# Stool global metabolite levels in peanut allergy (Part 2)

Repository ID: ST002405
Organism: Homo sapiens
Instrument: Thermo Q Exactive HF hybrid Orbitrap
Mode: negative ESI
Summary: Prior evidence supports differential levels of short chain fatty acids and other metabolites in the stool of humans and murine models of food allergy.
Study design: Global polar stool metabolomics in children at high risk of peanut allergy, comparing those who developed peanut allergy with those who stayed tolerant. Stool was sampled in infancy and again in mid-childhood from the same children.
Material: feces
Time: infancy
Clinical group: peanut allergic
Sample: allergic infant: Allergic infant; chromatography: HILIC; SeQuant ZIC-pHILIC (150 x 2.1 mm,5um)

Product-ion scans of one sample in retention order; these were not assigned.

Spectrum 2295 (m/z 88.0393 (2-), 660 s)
54.1278 2
58.3931 2
70.5790 2
70.5951 2
71.4816 1
73.5017 2
73.5063 2
73.6127 2
73.6530 2
76.7323 2
76.8189 2
80.2682 2
80.3279 2
83.8740 2
88.0394 100
96.2295 2
106.9508 2
107.2907 2

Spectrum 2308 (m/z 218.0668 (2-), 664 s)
73.8893 3
77.1347 3
80.5427 3
84.0442 11
84.3028 3
84.3150 3
88.0394 21
88.2730 3
89.0235 44
102.0547 3
128.0346 93
129.0184 20
133.3046 4
146.0450 15
156.0658 8
174.0768 38
200.0563 40
218.0670 100

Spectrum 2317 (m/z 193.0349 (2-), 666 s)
59.0127 81
71.0129 48
72.9921 100
73.0283 30
85.0285 39
89.0234 27
95.0124 9
101.0234 33
103.0028 27
113.0235 99
129.0178 7
131.0340 28
133.0136 3
157.0132 8
161.0448 4
163.0238 7
175.0239 8
193.0352 45

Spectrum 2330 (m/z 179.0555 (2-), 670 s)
59.0128 100
71.0127 74
72.9918 3
76.3189 3
77.9485 3
79.7448 2
79.7779 2
83.0125 3
83.4431 3
83.6153 2
85.0280 12
89.0235 55
101.0237 17
113.0228 11
119.0340 2
131.0335 9
161.0451 29
179.0556 62

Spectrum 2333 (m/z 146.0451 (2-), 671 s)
64.4183 3
76.8343 3
76.8605 3
76.8859 3
77.0047 3
77.9455 4
80.3121 3
84.0012 3
84.0061 3
85.0285 100
86.3658 3
102.0547 18
102.0621 6
107.8819 3
128.0341 5
133.0417 3
146.0443 25
155.1751 3

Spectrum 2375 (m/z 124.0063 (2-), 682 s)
64.9692 1
79.9563 70
80.9642 1
106.9799 2
124.0066 100

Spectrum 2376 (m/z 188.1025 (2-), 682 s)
58.0288 6
59.0128 35
84.0446 2
100.0396 2
100.0758 13
102.0551 63
126.0552 6
128.0345 100
144.0659 42
146.0452 10
170.0454 42

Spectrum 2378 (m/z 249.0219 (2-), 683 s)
79.9563 25
87.0078 4
124.0066 100
161.0449 9

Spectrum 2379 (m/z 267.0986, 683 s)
66.0338 2
87.0078 2
94.0289 100
128.0707 5
223.1089 29

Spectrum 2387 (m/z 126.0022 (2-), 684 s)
77.9494 1
81.9521 79
81.9602 10
82.9600 1
96.2322 1
108.9756 1
126.0022 100

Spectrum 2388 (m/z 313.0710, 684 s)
79.9563 27
124.0065 100
188.0562 12

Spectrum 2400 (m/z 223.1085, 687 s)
66.0338 1
94.0289 100
128.0708 5
223.1089 10

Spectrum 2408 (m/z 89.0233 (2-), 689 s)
55.6044 1
59.0126 2
64.8002 1
71.0125 2
76.5680 1
83.6877 1
87.0076 2
89.0234 100
91.8492 1
96.2340 1
96.3819 1
107.8855 1

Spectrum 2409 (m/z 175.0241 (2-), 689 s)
59.0128 58
71.0128 100
87.0075 2
113.0600 3
115.0027 13
115.0389 2
133.0134 2
175.0236 2

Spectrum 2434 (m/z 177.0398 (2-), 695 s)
54.1287 1
71.0126 3
71.0494 5
75.0077 10
77.8193 1
83.4406 1
83.7288 1
85.0286 6
87.0078 33
87.0437 1
89.0234 10
97.0288 1
115.0391 14
131.0340 5
159.0294 11
159.0772 1
177.0401 100
184.1698 1

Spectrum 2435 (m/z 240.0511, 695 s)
66.0338 13
71.0128 5
78.0338 2
94.0288 36
115.0027 22
122.0601 1
124.0396 100
196.0611 4
240.0516 21

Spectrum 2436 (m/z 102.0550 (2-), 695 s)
54.1282 2
58.9374 2
70.6986 2
76.3046 2
79.6292 2
83.2856 2
83.3668 2
83.3723 2
83.4758 3
91.5819 2
96.2291 3
102.0552 100
107.8839 3

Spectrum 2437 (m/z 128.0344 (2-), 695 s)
58.9376 1
70.6021 1
70.6386 1
76.8429 1
76.8944 1
76.8991 1
76.9169 1
76.9559 1
77.7618 1
82.0286 1
84.0175 1
84.0446 1
84.1151 1
106.8668 1
107.8840 1
121.7900 1
128.0345 100
133.1742 1

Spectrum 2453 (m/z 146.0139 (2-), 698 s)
102.0551 100
128.0345 65

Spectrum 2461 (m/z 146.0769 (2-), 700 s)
102.0551 100
128.0345 66

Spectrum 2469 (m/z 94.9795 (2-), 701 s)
76.9690 100
94.9796 40

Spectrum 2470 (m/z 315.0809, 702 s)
100.0395 3
102.0551 17
128.0345 10
146.0452 100
168.0274 26
186.0259 2
297.0592 2
315.0812 31

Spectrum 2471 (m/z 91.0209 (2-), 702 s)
59.0124 2
59.9662 13
74.9897 100
75.9612 5
91.0212 17
93.0003 67

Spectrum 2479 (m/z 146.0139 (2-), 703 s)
102.0551 100
128.0345 65

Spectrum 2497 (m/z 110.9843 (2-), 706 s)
78.9580 100
110.9843 4

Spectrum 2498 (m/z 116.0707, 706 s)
58.9421 2
76.0477 1
100.8931 2
107.8894 2
116.0708 100

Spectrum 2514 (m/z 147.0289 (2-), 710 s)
57.0335 7
59.0125 2
75.0074 2
85.0285 22
87.0077 35
102.0551 27
103.0383 5
103.0584 100
129.0380 79
147.0288 39

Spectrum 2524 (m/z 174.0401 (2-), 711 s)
58.0287 29
59.0128 19
70.0288 2
71.0128 5
88.0394 100
96.9919 3
112.0394 8
114.0188 28
115.0028 18
130.0502 41
132.0294 2
156.0297 12
174.0404 61

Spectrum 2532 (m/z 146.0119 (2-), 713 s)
102.0551 100
128.0345 66

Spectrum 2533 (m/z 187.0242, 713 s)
81.0334 2
99.0442 27
115.0392 6
125.0235 100
143.0342 14
143.0532 3
145.0980 1
187.0247 31

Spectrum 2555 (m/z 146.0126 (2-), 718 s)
102.0551 100
128.0345 62

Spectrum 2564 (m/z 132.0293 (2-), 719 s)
71.0128 15
72.0081 2
88.0394 100
114.0186 7
115.0028 33
132.0294 63

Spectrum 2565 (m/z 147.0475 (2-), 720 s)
57.0335 18
59.0127 4
85.0285 66
87.0078 100
101.0236 3
103.0392 11
103.0582 3
129.0185 22

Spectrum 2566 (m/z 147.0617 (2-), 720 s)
57.0335 17
59.0128 5
85.0285 63
87.0078 100
101.0232 3
103.0391 11
103.0583 3
129.0186 23

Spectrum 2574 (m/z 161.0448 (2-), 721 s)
59.0129 9
70.7014 2
71.0126 3
71.0492 15
77.9481 2
84.2034 2
86.3688 2
87.0078 2
97.0283 2
99.0441 23
101.0234 20
115.0394 8
117.0548 21
131.0342 2
133.3913 2
143.0342 52
155.5862 2
161.0450 100

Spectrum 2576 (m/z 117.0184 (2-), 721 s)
55.0177 2
64.0048 2
70.7004 2
71.0490 2
73.0285 100
73.7970 2
76.8001 2
76.8738 2
77.0323 2
83.9291 2
84.1953 2
86.3711 2
96.2368 2
101.0313 2
107.8865 2
117.0179 11
121.7958 2
133.1776 3

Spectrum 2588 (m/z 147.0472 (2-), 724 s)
57.0335 18
59.0127 5
85.0285 60
87.0078 100
101.0234 3
103.0391 11
129.0185 25

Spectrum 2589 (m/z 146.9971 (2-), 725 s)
57.0335 20
59.0127 5
85.0285 63
87.0077 100
101.0234 3
103.0391 11
103.0585 2
129.0184 24

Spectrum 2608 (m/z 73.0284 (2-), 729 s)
54.1309 1
55.0178 11
58.9395 1
70.6309 1
70.6981 1
70.7022 2
70.7502 1
70.7907 2
70.8420 1
70.8646 1
70.8697 1
73.0284 100
77.0363 1
77.0827 1
77.1414 1
77.9473 2
83.2606 1
86.3664 1

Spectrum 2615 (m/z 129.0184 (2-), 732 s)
54.1319 2
72.3059 1
77.9480 2
79.9561 7
80.6207 2
84.1706 2
85.0285 100
86.3693 3
96.2332 3
101.0235 38
101.1077 2
106.4716 2
107.8880 2
115.5323 2
118.2292 1
119.0494 10
129.0186 57
133.2918 2

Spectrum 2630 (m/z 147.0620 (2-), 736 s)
57.0335 13
85.0285 26
87.0077 7
101.0234 16
103.0391 20
129.0185 100
129.0475 2

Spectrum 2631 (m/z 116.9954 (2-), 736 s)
73.0285 100
99.0078 10

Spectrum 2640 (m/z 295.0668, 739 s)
57.0333 5
85.0282 4
101.0230 4
103.0385 3
129.0185 25
147.0293 100
183.7947 1

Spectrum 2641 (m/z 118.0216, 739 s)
73.0285 33
74.0318 100
100.0111 14
118.0218 40

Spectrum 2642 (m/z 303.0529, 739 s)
67.0176 1
85.0285 3
101.0235 2
129.0185 4
173.0259 14
303.0536 100

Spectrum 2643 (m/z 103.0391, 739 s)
57.0335 76
58.9346 4
59.0129 3
85.0283 5
101.0232 4
103.0391 100

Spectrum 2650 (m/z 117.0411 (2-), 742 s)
73.0285 100
99.0078 10

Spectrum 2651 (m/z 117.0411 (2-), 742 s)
73.0285 100
99.0078 9

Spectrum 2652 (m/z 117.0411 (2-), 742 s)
73.0285 100
99.0078 11

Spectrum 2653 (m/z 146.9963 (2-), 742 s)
57.0335 14
85.0285 23
101.0235 17
103.0391 18
129.0186 100

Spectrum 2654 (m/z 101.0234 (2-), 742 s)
56.9947 100
57.0332 41
60.9917 46
68.1623 13
71.0346 11
71.0563 10
74.0335 9
74.0879 12
74.0923 10
77.3414 11
77.3473 12
77.3518 13
80.7594 10
80.9733 10
84.5460 12
86.3692 11
101.0233 96
107.8860 11

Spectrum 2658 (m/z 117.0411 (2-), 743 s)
73.0285 100
99.0078 10

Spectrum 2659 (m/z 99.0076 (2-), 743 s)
55.0178 26
58.9402 4
71.0129 7
73.1895 4
76.4422 6
76.5194 4
76.5499 4
79.8736 4
79.9889 5
83.5476 4
83.5593 4
83.6953 4
86.3700 4
87.4313 4
96.2136 4
96.2357 5
99.0078 100
107.8876 4

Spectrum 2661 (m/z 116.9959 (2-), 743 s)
73.0285 100
99.0078 10

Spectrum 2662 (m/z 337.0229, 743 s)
57.0332 3
70.8898 1
76.9690 9
85.0284 7
92.9970 4
94.9792 3
101.0236 6
103.0387 4
129.0185 28
134.9751 8
144.9955 15
146.9747 1
147.0293 84
188.9859 100
206.9965 1
220.1757 1
319.0132 60
337.0240 86

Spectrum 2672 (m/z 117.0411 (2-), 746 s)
73.0285 100
99.0079 11

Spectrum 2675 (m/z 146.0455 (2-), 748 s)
58.9411 1
70.7018 2
70.7674 2
71.4667 1
77.9503 2
85.0283 2
92.7743 2
96.2336 3
102.0551 100
128.0346 63
129.0185 15
146.0452 64
155.5025 3
159.0728 2

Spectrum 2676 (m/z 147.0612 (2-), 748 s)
57.0335 12
85.0285 21
101.0234 15
103.0391 20
129.0185 100

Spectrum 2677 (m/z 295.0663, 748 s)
57.0336 4
85.0284 5
101.0236 4
103.0387 3
129.0185 25
147.0293 100

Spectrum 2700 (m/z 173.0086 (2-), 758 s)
67.0179 2
72.9918 4
83.0128 1
85.0285 12
99.0074 1
101.0233 1
111.0079 100
129.0180 2
154.9462 3
154.9981 26
155.6357 1
173.0089 22

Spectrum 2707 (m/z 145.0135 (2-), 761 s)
57.0335 10
58.9372 2
70.6988 2
73.0282 8
76.9724 2
77.0503 2
77.1308 2
77.9460 2
80.3774 2
80.5112 2
92.3283 2
101.0235 100
107.8869 2
112.8720 2
121.7872 2
133.3376 2
145.0139 14
155.5286 2

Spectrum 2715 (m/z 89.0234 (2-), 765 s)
52.9468 1
59.0126 1
71.0123 3
86.3711 1
87.0075 1
89.0235 100
91.7854 1
96.2325 1
101.1233 1
107.8843 1

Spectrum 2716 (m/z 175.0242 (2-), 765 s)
57.0335 14
69.0334 15
70.6988 2
72.9918 2
83.9807 2
85.0285 100
87.9359 2
92.1716 2
107.8863 2
112.9844 2
113.0234 28
129.0185 41
131.0342 72
133.2241 2
155.3880 2
157.0137 80
175.0245 47
183.5930 2

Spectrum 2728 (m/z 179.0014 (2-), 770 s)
59.0125 1
87.0078 20
90.9849 100
117.0001 2
135.0116 14
161.0445 3
179.0015 28

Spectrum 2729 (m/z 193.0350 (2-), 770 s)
59.0128 65
71.0128 43
72.9921 80
73.0286 22
76.8968 10
76.9015 5
80.3550 6
84.0470 5
85.0285 43
88.0049 5
89.0235 19
95.0127 11
101.0236 33
103.0028 24
113.0235 100
131.0340 21
175.0244 6
193.0353 49

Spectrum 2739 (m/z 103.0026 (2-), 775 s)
59.0128 100
103.0028 9

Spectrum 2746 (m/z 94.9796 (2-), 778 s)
76.9690 100
94.9797 39

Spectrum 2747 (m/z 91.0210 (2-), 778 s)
59.0126 3
59.9662 10
74.9897 100
75.9614 5
91.0212 16
93.0004 68
107.8867 1

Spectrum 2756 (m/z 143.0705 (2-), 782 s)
76.2707 1
77.9446 1
79.7269 1
87.2747 1
87.2803 1
87.3089 1
91.5913 1
95.0487 1
97.0650 3
118.5170 1
125.0603 3
133.6044 1
141.0543 1
143.0707 100

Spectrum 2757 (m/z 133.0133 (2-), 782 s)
58.9370 2
61.0047 1
69.9961 1
71.0128 47
71.3336 1
72.9922 11
76.1962 2
77.9444 1
79.7964 1
83.3093 1
83.4682 1
86.3648 2
89.0230 7
107.8807 2
112.7160 1
115.0028 100
121.7874 1
133.0134 53

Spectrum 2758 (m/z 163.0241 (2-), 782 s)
55.0177 1
57.0332 1
71.0128 2
72.9917 3
76.8719 1
76.9294 1
83.0126 1
99.0078 18
101.0237 12
117.0182 9
121.7879 1
133.1786 1
145.0136 100
155.3317 1
163.0242 41

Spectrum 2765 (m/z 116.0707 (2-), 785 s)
54.1288 4
58.9378 3
64.4168 3
70.5363 3
73.5371 2
73.6399 2
73.7023 3
77.0573 3
77.0625 4
77.9468 4
84.1252 3
84.2245 4
88.2630 3
96.2276 3
101.1597 3
107.8797 4
116.0708 100
121.5049 3

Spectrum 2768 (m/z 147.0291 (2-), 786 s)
57.0336 12
85.0285 31
87.0077 15
101.0235 17
103.0392 20
129.0186 100
133.2534 1
147.0293 45

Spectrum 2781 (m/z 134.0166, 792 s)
71.0125 12
72.0161 25
73.0258 3
107.8818 3
116.0062 100
134.0169 48
